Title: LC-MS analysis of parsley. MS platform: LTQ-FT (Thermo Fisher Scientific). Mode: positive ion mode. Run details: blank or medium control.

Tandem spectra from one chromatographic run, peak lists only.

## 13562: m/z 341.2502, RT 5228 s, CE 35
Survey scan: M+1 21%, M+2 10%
323.2473 1000, 305.2340 68, 247.2133 59, 120.9864 42, 135.1357 37, 245.0753 33, 299.3097 28, 295.1906 23, 209.0484 22, 148.9668 22

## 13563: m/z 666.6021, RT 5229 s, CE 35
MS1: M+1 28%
648.4698 1000, 618.2438 180, 630.6616 172, 252.2145 164, 329.1837 134, 649.4188 131, 351.3057 127, 297.1395 127, 617.4990 113, 606.4672 112

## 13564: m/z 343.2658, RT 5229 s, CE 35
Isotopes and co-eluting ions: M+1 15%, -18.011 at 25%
325.1596 1000, 307.2874 51, 301.1841 41, 123.0200 22, 109.0454 21

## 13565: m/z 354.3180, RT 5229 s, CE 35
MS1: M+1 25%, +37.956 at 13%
313.2550 1000, 336.3596 435, 331.1954 266, 295.1619 74

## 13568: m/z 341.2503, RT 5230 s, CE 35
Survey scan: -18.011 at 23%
323.2137 1000, 305.2041 57, 247.2513 57, 135.1498 41, 245.2879 35, 299.2876 33, 121.0835 31, 209.0469 29, 173.0703 26, 183.0801 25

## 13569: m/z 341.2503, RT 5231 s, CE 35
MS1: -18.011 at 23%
325.1475 1000, 307.3060 60, 301.3069 38, 247.1538 38, 174.9834 27, 255.0658 20, 297.1907 20, 123.1213 20

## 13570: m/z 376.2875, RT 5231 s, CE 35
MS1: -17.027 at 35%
359.1575 1000, 358.3132 904, 341.3123 520, 331.0293 355, 345.1495 320, 131.0420 230, 213.1511 223, 288.2294 202, 185.0028 201, 307.2475 196

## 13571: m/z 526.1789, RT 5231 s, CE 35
466.3721 1000, 507.3537 985, 508.3682 965, 480.2519 730, 422.2838 599, 509.3029 471, 393.3424 396, 328.9539 348, 311.3480 335, 498.2731 300

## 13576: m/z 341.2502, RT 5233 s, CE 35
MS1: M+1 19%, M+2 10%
323.2129 1000, 247.2736 86, 305.2767 52, 121.0938 43, 299.0460 37, 135.0836 32, 245.2938 31, 183.0020 26, 173.0986 23, 109.0183 23

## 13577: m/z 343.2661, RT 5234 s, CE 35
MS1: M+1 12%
325.2197 1000, 307.2907 54, 301.1691 37, 249.2182 30, 123.0316 25, 137.1463 20

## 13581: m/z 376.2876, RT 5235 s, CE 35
358.1213 1000, 359.0423 714, 341.2746 382, 326.9272 292, 269.2378 189, 110.9539 162, 178.1363 147, 320.1163 113, 280.9747 104, 247.2871 100

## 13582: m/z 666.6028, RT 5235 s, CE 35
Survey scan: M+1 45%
649.3348 1000, 609.2860 252, 480.9282 238, 417.2797 231, 621.1379 230, 421.1607 189, 535.2723 178, 349.0806 167, 561.5057 166, 597.5862 166

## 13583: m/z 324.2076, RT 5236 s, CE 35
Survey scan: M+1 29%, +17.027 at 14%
268.1879 1000, 212.1172 35

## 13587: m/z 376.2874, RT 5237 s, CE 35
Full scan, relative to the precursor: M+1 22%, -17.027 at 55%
359.3788 1000, 341.2195 655, 316.0743 531, 357.3664 411, 323.2526 378, 330.3554 364, 340.3388 316, 169.2041 310, 326.9823 300, 151.1436 275

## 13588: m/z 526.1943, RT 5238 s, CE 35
507.4918 1000, 480.0466 388, 452.4327 371, 466.3574 229, 467.3651 211, 495.4543 200, 279.2380 179, 295.0757 168, 517.5313 164, 368.3557 127

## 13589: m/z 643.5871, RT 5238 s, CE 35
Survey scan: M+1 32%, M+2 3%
609.4443 1000, 626.9962 995, 325.2951 467, 608.4814 415, 556.5344 414, 533.2927 407, 625.8981 370, 586.5034 369, 508.6509 359, 620.8902 300

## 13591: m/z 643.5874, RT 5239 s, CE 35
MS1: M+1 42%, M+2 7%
626.4218 1000, 627.5123 740, 608.9812 714, 628.2736 354, 478.9431 218, 540.5930 216, 496.6582 193, 368.3685 170, 527.5568 163, 576.7180 157

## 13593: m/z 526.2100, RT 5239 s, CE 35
507.4734 1000, 508.2694 983, 423.4653 597, 437.3331 562, 224.0987 416, 517.1667 403, 296.1711 395, 473.1912 391, 508.9769 361, 467.3900 344

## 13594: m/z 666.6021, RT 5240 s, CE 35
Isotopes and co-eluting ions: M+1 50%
649.2927 1000, 495.3871 340, 609.3729 320, 509.6181 299, 607.5107 285, 537.4700 273, 637.4843 228, 593.3890 223, 349.1879 200, 393.1642 189

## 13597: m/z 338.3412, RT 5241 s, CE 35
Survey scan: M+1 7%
321.2948 1000, 303.3766 680, 320.2311 202, 254.2269 83, 240.2058 76, 135.0931 71, 149.1070 53, 212.2617 52, 268.3062 49, 191.2422 46

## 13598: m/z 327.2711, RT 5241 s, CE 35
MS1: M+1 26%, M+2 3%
311.1441 1000, 252.9565 334, 255.1268 177, 250.9965 122, 174.9892 78, 283.2568 69, 215.0902 65, 181.0861 59, 183.1048 57, 249.1866 55

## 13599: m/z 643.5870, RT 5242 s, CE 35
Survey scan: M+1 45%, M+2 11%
626.4505 1000, 627.3411 892, 542.2326 469, 431.3391 450, 595.4033 437, 477.1324 387, 544.6695 364, 600.3525 330, 570.4441 323, 461.3369 291

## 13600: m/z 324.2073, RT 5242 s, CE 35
268.1589 1000, 212.1200 31

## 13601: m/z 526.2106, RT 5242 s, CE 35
508.5123 1000, 507.5905 614, 468.1274 295, 466.4843 289, 465.7870 282, 412.4000 222, 491.2401 222, 480.3796 219, 438.4643 176, 445.4413 154

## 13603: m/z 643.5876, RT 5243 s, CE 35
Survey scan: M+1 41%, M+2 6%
625.3421 1000, 531.3942 836, 583.4004 667, 423.1423 532, 555.4739 521, 365.3117 462, 513.3076 398, 501.6045 382, 395.1012 355, 511.4581 327

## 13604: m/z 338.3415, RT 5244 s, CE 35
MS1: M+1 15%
321.2906 1000, 303.2902 765, 226.2350 76, 149.0135 70, 254.2811 65, 268.2493 61, 240.2307 60, 134.9796 52, 198.1048 48, 212.1585 47

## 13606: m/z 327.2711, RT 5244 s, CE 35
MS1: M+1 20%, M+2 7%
311.2224 1000, 250.8581 164, 253.0930 155, 255.0959 155, 181.0403 96, 174.9709 71, 283.0984 54, 268.9477 52, 237.1905 45, 196.9895 44

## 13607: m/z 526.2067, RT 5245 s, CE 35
508.2258 1000, 468.3311 582, 267.2941 323, 509.4111 204, 467.3430 204, 466.5692 189, 345.3382 168, 472.9665 165, 480.2107 145, 279.2839 115

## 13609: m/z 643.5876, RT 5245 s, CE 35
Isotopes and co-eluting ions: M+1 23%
583.6850 1000, 569.3964 835, 428.9383 689, 361.1290 596, 585.3939 496, 626.2607 480, 625.2734 480, 427.5118 440, 599.5645 436, 455.2744 414

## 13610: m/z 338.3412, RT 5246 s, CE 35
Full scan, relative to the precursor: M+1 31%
321.2700 1000, 320.3345 210, 240.2842 83, 226.2605 73, 268.2428 72, 163.1633 67, 212.1508 64, 254.2118 58, 134.9813 53, 149.1031 52

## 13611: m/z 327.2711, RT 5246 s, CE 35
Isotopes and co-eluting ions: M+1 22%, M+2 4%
311.1155 1000, 252.9349 302, 250.8665 199, 255.0276 117, 283.0646 83, 249.1633 80, 215.2473 68, 174.9748 59, 183.0972 56, 293.3586 50

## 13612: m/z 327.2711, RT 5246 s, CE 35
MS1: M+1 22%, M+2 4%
310.1616 1000, 214.0772 57, 212.9615 57, 282.3251 53, 227.7911 43, 292.1161 39, 311.1559 35, 129.1195 30, 130.0405 26, 249.2621 24

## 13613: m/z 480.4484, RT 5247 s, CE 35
463.1971 1000, 462.5172 922, 422.1776 626, 420.3419 403, 444.4530 282, 381.4233 281, 437.5069 261, 379.2762 260, 337.0377 235, 252.2594 198

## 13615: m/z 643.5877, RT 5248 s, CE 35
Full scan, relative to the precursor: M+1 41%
625.4478 1000, 455.3567 407, 608.1354 371, 557.4330 283, 571.4180 282, 437.2066 270, 583.3039 266, 375.0734 219, 404.4579 212, 527.7133 202

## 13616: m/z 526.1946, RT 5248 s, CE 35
508.3915 1000, 507.4061 867, 422.1555 636, 480.2267 602, 407.3675 564, 468.2842 539, 352.2333 488, 354.3475 481, 437.1122 463, 465.4075 445

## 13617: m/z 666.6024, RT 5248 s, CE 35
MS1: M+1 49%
649.3691 1000, 593.4371 485, 607.3381 472, 535.2147 428, 633.4271 395, 435.2678 372, 519.6583 350, 609.4483 302, 453.3724 296, 449.4236 262

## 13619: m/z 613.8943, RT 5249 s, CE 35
553.3804 1000, 425.1231 911, 337.2483 843, 539.0898 618, 439.2219 575, 307.2980 549, 577.3604 544, 485.6772 540, 365.3269 526, 595.5696 495

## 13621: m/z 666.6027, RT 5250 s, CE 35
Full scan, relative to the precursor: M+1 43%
649.2829 1000, 648.3347 826, 622.7701 337, 604.2694 305, 588.5031 301, 606.5445 293, 542.8702 272, 577.2137 261, 477.1807 254, 622.0118 254

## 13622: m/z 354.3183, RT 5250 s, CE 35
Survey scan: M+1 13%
313.2559 1000, 336.2363 629, 331.1331 350, 295.2023 61, 129.0370 30

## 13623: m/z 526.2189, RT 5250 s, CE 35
508.3021 1000, 480.5281 967, 452.2833 909, 507.4857 735, 509.4739 604, 254.1023 469, 466.3945 420, 351.3436 409, 427.2941 369, 250.9735 315

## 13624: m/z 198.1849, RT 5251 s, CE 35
96.9943 1000, 82.9825 963, 94.9292 649, 107.0065 606, 121.0063 549, 80.9656 478, 69.0224 470, 92.9971 461, 111.0110 414, 100.0359 345

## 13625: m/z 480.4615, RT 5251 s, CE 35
463.1988 1000, 420.3217 893, 462.2786 813, 423.2200 599, 445.2752 567, 295.8641 493, 380.3834 440, 434.2200 421, 406.7163 408, 349.7562 365

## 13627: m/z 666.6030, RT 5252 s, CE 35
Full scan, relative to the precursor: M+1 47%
648.3960 1000, 606.3148 541, 608.1040 450, 452.9456 268, 646.3045 196, 649.5298 167, 474.4226 156, 490.8648 139, 350.7440 133, 289.3172 133

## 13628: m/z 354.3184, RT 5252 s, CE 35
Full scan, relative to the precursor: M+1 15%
313.2646 1000, 336.2514 610, 331.0864 396, 295.2291 97, 337.2584 32

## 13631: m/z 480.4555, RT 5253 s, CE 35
462.3194 1000, 463.2974 538, 422.3910 291, 444.5019 234, 420.3781 215, 322.2820 189, 407.2854 184, 381.1718 174, 435.1895 169, 332.2092 167

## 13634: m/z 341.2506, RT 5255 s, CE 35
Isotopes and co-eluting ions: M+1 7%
323.1796 1000, 305.2430 44, 247.2403 41, 135.0269 36, 157.0508 35, 183.0146 34, 299.3019 30, 169.0175 29, 209.1019 28, 187.0606 24

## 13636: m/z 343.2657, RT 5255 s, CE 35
325.1495 1000, 307.1531 62, 301.2051 35, 123.1163 31, 255.1054 27, 108.9468 27, 249.2920 24

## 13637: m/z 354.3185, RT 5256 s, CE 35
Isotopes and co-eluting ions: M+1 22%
313.1826 1000, 336.2382 638, 331.0043 491, 295.0578 106, 337.2252 69, 129.0042 21

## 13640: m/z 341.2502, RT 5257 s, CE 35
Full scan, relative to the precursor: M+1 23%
323.2098 1000, 305.2477 66, 247.2276 53, 135.1068 48, 120.9797 41, 209.0130 28, 299.1915 27, 183.0525 27, 172.9999 24, 157.0937 20

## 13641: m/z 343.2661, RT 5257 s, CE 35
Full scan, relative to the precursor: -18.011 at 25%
325.1368 1000, 307.2308 66, 255.2085 38, 301.2761 36, 123.0740 32, 247.2730 26, 185.0792 22, 297.0713 21, 109.0190 21

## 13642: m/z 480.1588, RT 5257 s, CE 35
461.3419 1000, 462.2071 630, 419.3416 383, 321.2318 248, 420.1716 202, 406.3752 172, 434.2696 168, 421.4481 160, 376.3523 158, 284.2498 157

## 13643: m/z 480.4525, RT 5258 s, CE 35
462.4687 1000, 420.3311 770, 463.2088 760, 367.0789 342, 381.2435 297, 309.1920 274, 376.3471 272, 308.2646 235, 355.0440 235, 458.6972 217

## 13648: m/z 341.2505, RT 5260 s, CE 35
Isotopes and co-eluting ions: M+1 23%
323.1548 1000, 247.2216 57, 305.2617 53, 187.0959 36, 121.0752 33, 135.1105 31, 183.0173 28, 209.1245 25, 299.2340 23, 295.1883 21

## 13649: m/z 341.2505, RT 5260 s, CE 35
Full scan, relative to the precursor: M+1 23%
325.2029 1000, 307.1467 51, 301.2377 41, 249.2018 31, 247.1480 28, 109.1098 26

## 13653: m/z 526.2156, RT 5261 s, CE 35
509.3633 1000, 466.0150 703, 508.4330 658, 438.3860 626, 222.2325 597, 295.1659 575, 467.0393 545, 292.3624 500, 462.1790 498, 423.3860 448

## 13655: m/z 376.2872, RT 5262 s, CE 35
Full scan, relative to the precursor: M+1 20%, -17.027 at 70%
358.4205 1000, 326.8436 487, 300.1970 232, 340.7607 219, 357.6765 208, 181.0985 190, 168.8354 186, 320.1930 186, 166.0913 180, 220.1675 171

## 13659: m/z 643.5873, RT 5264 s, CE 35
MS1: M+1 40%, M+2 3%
609.2439 1000, 627.3965 809, 580.2986 575, 389.2581 536, 626.1602 458, 267.1381 437, 602.7538 375, 501.6635 313, 255.2361 312, 373.2540 310

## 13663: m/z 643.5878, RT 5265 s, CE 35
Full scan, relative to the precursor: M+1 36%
627.3434 1000, 608.6661 521, 481.8048 373, 312.9021 336, 580.0380 289, 555.1681 287, 557.7198 284, 593.8671 255, 340.2517 247, 601.7510 243

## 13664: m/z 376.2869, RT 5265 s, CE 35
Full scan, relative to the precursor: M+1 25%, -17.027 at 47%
357.9620 1000, 358.9269 598, 340.3154 321, 330.8343 242, 345.0947 214, 299.0945 181, 316.2407 172, 162.9999 156, 341.2007 155, 241.2541 152

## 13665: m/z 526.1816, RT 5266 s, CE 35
507.4913 1000, 465.4047 772, 508.3726 754, 382.3904 659, 479.6845 482, 337.2385 397, 463.0557 375, 291.9794 351, 366.4543 349, 383.3951 339

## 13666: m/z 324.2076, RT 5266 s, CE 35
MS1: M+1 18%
268.1289 1000, 212.0865 22

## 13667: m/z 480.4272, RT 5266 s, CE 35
462.4732 1000, 463.4445 428, 406.1006 376, 420.1263 339, 449.0505 331, 380.3878 281, 350.2598 243, 233.1212 206, 472.1634 205, 334.4134 181

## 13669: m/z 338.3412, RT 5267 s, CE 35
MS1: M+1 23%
321.3250 1000, 149.0867 73, 254.2698 68, 268.2472 64, 240.2726 62, 282.3214 60, 198.1450 47, 184.1851 46, 163.1375 45, 212.1716 44

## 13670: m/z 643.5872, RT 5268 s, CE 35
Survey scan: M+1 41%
626.1953 1000, 627.1962 627, 309.2267 519, 608.7427 470, 590.8773 417, 595.3240 355, 333.1986 336, 609.5051 335, 393.1102 307, 580.6697 291

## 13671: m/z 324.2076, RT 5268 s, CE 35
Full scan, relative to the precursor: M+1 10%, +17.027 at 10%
268.1768 1000, 212.1195 27

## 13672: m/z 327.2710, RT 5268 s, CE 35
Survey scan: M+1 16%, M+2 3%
311.2877 1000, 252.9200 350, 255.1257 201, 174.8357 114, 297.1377 107, 251.0139 105, 197.0918 103, 183.0462 96, 293.1539 88, 181.0411 85

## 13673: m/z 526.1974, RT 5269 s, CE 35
489.4565 1000, 508.4425 849, 452.2962 571, 380.2314 570, 509.1223 536, 407.1812 535, 480.2117 486, 335.4145 423, 465.4883 393, 498.9711 371

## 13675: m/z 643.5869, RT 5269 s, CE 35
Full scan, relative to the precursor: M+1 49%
625.4550 1000, 585.2024 382, 555.6237 341, 393.2343 335, 339.2222 306, 399.2298 282, 496.9964 265, 569.3234 260, 571.4267 260, 593.4153 241

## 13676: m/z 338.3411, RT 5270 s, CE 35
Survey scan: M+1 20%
321.3067 1000, 303.2714 852, 320.2473 164, 240.2754 71, 268.2909 65, 135.0255 62, 212.1663 61, 149.1246 61, 198.1214 58, 226.1913 58

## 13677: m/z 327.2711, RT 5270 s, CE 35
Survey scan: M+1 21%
311.1889 1000, 252.8943 297, 250.7753 174, 255.1408 144, 183.1368 86, 174.9300 76, 311.9449 66, 297.3243 56, 213.1366 55, 181.0575 51

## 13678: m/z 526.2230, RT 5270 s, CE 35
508.5001 1000, 509.3306 486, 490.1041 361, 463.2641 307, 477.2919 292, 507.3337 275, 495.3411 274, 267.3167 268, 517.0293 224, 395.4857 220

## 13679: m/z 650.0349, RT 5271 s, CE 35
631.4421 1000, 589.3998 625, 614.2576 595, 632.5554 551, 613.1807 347, 590.7004 325, 587.6049 284, 519.1183 271, 401.1498 269, 603.5812 265

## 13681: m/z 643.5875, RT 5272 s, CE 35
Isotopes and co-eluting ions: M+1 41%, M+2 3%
625.1033 1000, 283.1436 684, 513.3054 617, 429.3335 593, 555.4484 522, 583.4683 414, 625.9049 398, 427.6608 375, 296.9851 373, 611.1412 348

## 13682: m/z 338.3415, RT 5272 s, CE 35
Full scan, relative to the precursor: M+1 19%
321.2974 1000, 303.3545 565, 320.2534 125, 198.0518 62, 149.0051 58, 254.1831 52, 240.2309 51, 268.2288 45, 135.0087 40, 212.2053 38

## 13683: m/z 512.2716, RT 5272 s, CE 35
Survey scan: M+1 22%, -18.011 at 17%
481.2942 1000, 463.2466 917, 452.1234 601, 493.4520 551, 476.3269 512, 381.3262 487, 494.4256 470, 289.1032 468, 495.2792 400, 297.1580 398

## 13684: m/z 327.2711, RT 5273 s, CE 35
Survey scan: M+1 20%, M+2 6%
311.2120 1000, 252.9594 237, 255.1542 200, 251.0735 114, 181.0759 70, 182.9832 68, 283.2355 61, 297.2176 59, 170.9794 47, 269.1133 44

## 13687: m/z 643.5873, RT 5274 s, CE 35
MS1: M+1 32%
625.2332 1000, 513.3565 646, 569.4720 441, 409.3933 414, 555.3409 411, 607.6720 403, 339.2308 397, 597.3467 393, 511.2849 360, 454.7919 337

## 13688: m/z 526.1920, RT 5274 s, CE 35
507.7327 1000, 452.3208 784, 508.3881 638, 509.2977 621, 466.1194 534, 434.3871 493, 407.4824 477, 468.3198 437, 378.1926 349, 365.3882 333

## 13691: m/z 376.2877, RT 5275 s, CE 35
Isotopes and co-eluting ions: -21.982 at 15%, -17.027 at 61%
358.3757 1000, 341.0399 227, 366.9032 221, 345.4125 214, 359.1861 211, 348.2906 208, 327.1367 193, 278.3010 174, 151.0163 174, 123.0419 141

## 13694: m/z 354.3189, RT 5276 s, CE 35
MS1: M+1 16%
313.3117 1000, 336.2486 698, 331.1449 387, 295.1166 67, 337.1408 31, 294.3055 24, 129.0598 21

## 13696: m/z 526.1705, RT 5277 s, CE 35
507.4971 1000, 508.2961 328, 466.4233 211, 452.1356 207, 468.2612 150, 509.1207 144, 353.3529 138, 325.2649 132, 467.3922 125, 479.3240 117

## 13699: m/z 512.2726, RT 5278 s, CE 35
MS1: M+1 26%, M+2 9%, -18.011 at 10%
494.2586 1000, 452.2372 341, 495.3038 276, 348.1569 251, 481.3476 227, 493.5049 216, 465.7606 207, 448.7037 188, 480.6744 182, 406.4056 156

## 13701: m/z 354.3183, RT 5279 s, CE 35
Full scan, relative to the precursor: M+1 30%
313.1886 1000, 336.2966 606, 331.1329 452, 295.2303 41, 337.3038 25

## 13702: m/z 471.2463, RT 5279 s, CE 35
429.9987 1000, 217.9117 456, 453.4340 162, 425.3050 116, 446.8491 102, 176.8982 77, 311.0962 59, 339.2563 55, 384.2812 52, 345.2488 51

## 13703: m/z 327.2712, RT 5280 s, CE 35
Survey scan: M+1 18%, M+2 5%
310.1597 1000, 282.2041 65, 250.1896 65, 311.1014 61, 292.2592 53, 214.1823 44, 228.1036 40, 297.0518 29, 154.8444 28, 109.0783 28

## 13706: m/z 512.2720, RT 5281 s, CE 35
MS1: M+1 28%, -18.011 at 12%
494.1873 1000, 452.3348 610, 495.2769 606, 465.9813 506, 493.3585 503, 381.4166 375, 353.3179 343, 440.4939 338, 239.1097 316, 470.8253 306

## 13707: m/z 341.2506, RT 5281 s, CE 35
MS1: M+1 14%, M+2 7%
323.2600 1000, 247.1551 48, 305.1527 41, 121.0619 34, 183.0606 29, 299.2209 28, 209.1341 28, 135.0897 25, 157.0184 23, 187.1055 23

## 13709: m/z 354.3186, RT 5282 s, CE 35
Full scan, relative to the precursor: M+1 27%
313.2508 1000, 336.2614 543, 331.2041 323, 295.2346 81, 129.0437 21, 294.3602 20

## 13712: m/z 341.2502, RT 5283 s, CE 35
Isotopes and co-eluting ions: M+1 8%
323.2421 1000, 305.3655 48, 247.2745 47, 120.9915 42, 135.0321 34, 183.1044 30, 209.0725 29, 295.1745 27, 169.0473 26, 299.2795 25

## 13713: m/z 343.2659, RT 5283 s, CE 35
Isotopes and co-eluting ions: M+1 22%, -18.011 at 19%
325.2545 1000, 307.2037 50, 301.2514 35, 122.9755 32, 283.1215 24, 249.1469 23, 108.9326 23, 255.1073 21

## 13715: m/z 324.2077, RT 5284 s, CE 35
268.1213 1000, 212.1100 32

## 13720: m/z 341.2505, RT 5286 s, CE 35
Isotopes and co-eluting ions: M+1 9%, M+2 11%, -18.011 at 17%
323.2089 1000, 247.1386 53, 135.0590 40, 305.3616 38, 209.0280 35, 121.0324 30, 156.9426 23, 183.0416 23, 324.0932 22, 295.2665 21

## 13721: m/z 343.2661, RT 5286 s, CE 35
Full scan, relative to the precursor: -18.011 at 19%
325.1880 1000, 307.2357 67, 122.9597 44, 255.0778 36, 297.1475 31, 301.2244 28, 247.2644 27, 109.0165 25, 175.1317 24, 211.1029 22

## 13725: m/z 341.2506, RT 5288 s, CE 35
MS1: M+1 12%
325.1866 1000, 307.1739 48, 123.0861 29, 174.9748 25, 109.0475 24, 255.1412 23, 301.1261 21

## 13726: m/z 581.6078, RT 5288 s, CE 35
563.3196 1000, 521.4323 449, 477.2557 331, 393.2723 192, 423.3748 192, 493.3076 165, 409.1650 161, 545.4964 150, 395.2928 145, 564.3648 144

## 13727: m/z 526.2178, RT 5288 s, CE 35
508.3233 1000, 507.4026 398, 437.3825 262, 279.2342 204, 394.2607 185, 467.3370 175, 465.0737 166, 294.2194 160, 452.3534 145, 410.1512 143

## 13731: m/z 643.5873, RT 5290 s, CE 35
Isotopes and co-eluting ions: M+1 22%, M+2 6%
626.3257 1000, 608.6827 714, 297.2536 509, 627.0702 439, 512.3503 367, 627.8423 355, 445.4929 352, 570.5123 340, 207.2330 330, 558.6855 316

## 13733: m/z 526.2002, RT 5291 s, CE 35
507.2392 1000, 508.3008 825, 509.1771 429, 393.2067 298, 465.4434 269, 466.3500 252, 495.2557 210, 479.7263 200, 438.4897 167, 397.0825 156

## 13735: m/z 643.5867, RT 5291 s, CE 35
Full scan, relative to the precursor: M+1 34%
609.0930 1000, 614.9749 964, 627.4089 920, 626.1473 858, 222.0227 604, 389.1539 524, 412.8051 520, 382.3624 505, 572.2236 466, 477.2751 461

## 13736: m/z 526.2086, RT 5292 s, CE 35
508.3885 1000, 507.5092 616, 352.3162 607, 409.2776 513, 509.3253 485, 466.4981 458, 477.0453 457, 452.3461 407, 257.1133 322, 323.2285 310

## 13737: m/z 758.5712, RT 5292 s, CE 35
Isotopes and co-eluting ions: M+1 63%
740.4203 1000, 741.0978 727, 429.1669 698, 502.5908 675, 589.7402 537, 655.8724 509, 495.2069 494, 570.4066 461, 323.0641 460, 478.2273 375

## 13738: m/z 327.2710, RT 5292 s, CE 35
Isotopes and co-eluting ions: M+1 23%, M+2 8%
310.2039 1000, 250.2050 63, 292.2951 52, 214.1501 48, 309.1056 45, 311.2072 33, 142.9507 31, 282.1893 31, 129.0625 30, 226.9227 29

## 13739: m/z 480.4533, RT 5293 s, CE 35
462.2519 1000, 463.1625 234, 293.1205 202, 420.1829 171, 349.3795 166, 379.3377 144, 308.3560 110, 444.8123 103, 321.8192 95, 434.3738 86

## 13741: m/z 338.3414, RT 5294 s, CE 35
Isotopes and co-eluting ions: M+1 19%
321.2999 1000, 303.3419 774, 268.3135 84, 254.1682 79, 240.2473 75, 212.1579 68, 163.1401 63, 177.1229 60, 149.1206 57, 191.1468 42

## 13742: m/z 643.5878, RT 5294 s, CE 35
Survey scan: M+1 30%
626.5291 1000, 609.2107 562, 627.5414 403, 572.8680 339, 398.3683 226, 610.0473 193, 443.3345 188, 616.7572 185, 404.7991 174, 582.9989 171

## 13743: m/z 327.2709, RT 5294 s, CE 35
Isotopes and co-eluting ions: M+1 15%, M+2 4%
311.1422 1000, 252.8596 282, 250.8969 192, 255.1394 136, 297.3274 90, 180.9728 57, 137.0323 55, 197.1548 51, 183.0666 49, 283.1746 41

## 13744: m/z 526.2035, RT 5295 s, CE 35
508.4228 1000, 507.7204 725, 509.1889 587, 466.2841 573, 412.1671 353, 394.1057 273, 396.1006 249, 439.2174 217, 267.0767 206, 477.5394 197

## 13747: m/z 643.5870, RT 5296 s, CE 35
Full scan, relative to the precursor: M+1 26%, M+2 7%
625.2938 1000, 381.2867 738, 626.1440 592, 583.0461 540, 555.4374 470, 513.0554 424, 395.3189 403, 455.3402 378, 597.2242 362, 305.1064 341

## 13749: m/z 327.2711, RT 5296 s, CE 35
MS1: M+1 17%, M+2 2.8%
311.1569 1000, 252.9292 271, 255.2083 152, 250.9740 126, 136.9297 69, 183.0480 67, 287.9274 55, 283.2282 53, 122.9092 46, 229.2744 44

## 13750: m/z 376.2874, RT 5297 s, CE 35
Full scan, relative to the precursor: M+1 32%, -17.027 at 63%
358.2846 1000, 340.8333 642, 359.2710 375, 320.0479 346, 345.3588 238, 264.2297 181, 319.1875 173, 308.8702 151, 223.1567 146, 254.9883 141

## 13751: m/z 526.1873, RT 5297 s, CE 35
508.3583 1000, 507.4578 460, 491.4676 441, 235.2337 364, 506.4180 357, 516.7622 351, 466.4990 296, 334.3778 295, 354.0252 280, 393.1827 261

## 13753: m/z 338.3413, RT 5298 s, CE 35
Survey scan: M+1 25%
321.3826 1000, 320.2185 134, 149.1337 78, 198.2040 74, 282.2957 63, 163.1532 59, 191.2053 55, 226.1788 54, 177.2261 46, 184.1038 45

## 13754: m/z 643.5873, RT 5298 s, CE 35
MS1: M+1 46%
625.3829 1000, 295.1688 569, 569.1965 424, 379.3115 421, 607.3825 391, 539.4269 367, 581.5405 349, 481.4258 340, 282.9402 324, 530.5936 301

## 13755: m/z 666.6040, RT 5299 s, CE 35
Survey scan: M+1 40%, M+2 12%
607.4122 1000, 649.1512 830, 650.0308 540, 350.9858 523, 632.4351 495, 353.0328 467, 623.5336 449, 551.5760 360, 419.3206 351, 345.3028 336

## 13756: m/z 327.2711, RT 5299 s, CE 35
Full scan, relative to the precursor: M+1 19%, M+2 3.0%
311.1729 1000, 252.9808 227, 251.0116 169, 255.1428 167, 182.9370 82, 174.9459 55, 181.0802 55, 271.2625 45, 157.0444 39, 249.0544 37

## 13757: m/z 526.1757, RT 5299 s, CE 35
508.4484 1000, 465.4094 749, 466.2578 716, 447.3105 609, 507.4218 591, 293.3326 479, 395.2885 479, 440.6634 462, 393.2327 427, 491.3799 397

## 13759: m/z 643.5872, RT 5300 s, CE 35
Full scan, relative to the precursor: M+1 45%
625.5486 1000, 555.2509 869, 479.5472 868, 483.4081 868, 597.4586 862, 512.8882 829, 599.3516 780, 261.1949 711, 495.3385 569, 608.0385 539

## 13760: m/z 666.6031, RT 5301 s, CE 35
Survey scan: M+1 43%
649.4246 1000, 593.5886 414, 519.2128 344, 339.2289 279, 313.0485 274, 407.1044 253, 277.1737 242, 609.5117 225, 547.1784 214, 537.4188 208
